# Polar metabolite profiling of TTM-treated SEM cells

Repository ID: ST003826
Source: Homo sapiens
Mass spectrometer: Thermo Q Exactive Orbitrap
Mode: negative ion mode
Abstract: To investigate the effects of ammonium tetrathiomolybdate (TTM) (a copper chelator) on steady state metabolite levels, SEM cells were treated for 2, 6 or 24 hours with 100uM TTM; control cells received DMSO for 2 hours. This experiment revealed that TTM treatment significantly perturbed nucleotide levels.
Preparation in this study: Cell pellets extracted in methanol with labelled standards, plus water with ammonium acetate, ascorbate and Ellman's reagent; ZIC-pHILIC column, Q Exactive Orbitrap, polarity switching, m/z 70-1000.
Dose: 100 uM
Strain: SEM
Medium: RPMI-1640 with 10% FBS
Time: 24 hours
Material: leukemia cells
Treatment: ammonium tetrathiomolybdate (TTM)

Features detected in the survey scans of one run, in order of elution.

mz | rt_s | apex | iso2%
409.062 | 415 | 8.2e5 | -
441.088 | 415 | 8.0e5 | -
192.981 | 415 | 7.6e5 | -
126.019 | 415 | 5.1e5 | -
332.030 | 415 | 5.1e5 | -
439.072 | 415 | 4.6e5 | -
364.041 | 415 | 3.4e5 | -
350.090 | 415 | 3.1e5 | -
130.051 | 415 | 2.9e5 | -
275.076 | 415 | 2.8e5 | -
259.065 | 415 | 2.4e5 | -
131.035 | 417 | 3.1e6 | -
122.085 | 417 | 2.4e6 | -
161.045 | 417 | 1.1e6 | -
174.040 | 417 | 8.5e5 | -
115.003 | 417 | 5.5e5 | -
273.025 | 417 | 5.0e5 | -
239.019 | 417 | 4.6e5 | -
321.018 | 417 | 3.8e5 | -
304.067 | 417 | 3.8e5 | -
154.051 | 417 | 3.7e5 | -
392.063 | 417 | 3.4e5 | -
315.035 | 417 | 3.4e5 | -
88.988 | 417 | 2.9e5 | -
293.087 | 417 | 2.8e5 | -
360.093 | 417 | 2.8e5 | -
451.073 | 417 | 2.8e5 | -
398.966 | 417 | 2.4e5 | -
96.977 | 417 | 2.2e5 | -
245.047 | 417 | 2.2e5 | -
359.061 | 418 | 3.1e6 | -
336.074 | 418 | 1.3e6 | -
85.029 | 418 | 5.9e5 | -
365.009 | 418 | 5.4e5 | -
272.077 | 418 | 5.3e5 | -
86.025 | 418 | 5.2e5 | -
145.050 | 418 | 3.8e5 | -
99.045 | 418 | 3.2e5 | -
160.061 | 418 | 2.9e5 | -
423.077 | 418 | 2.6e5 | -
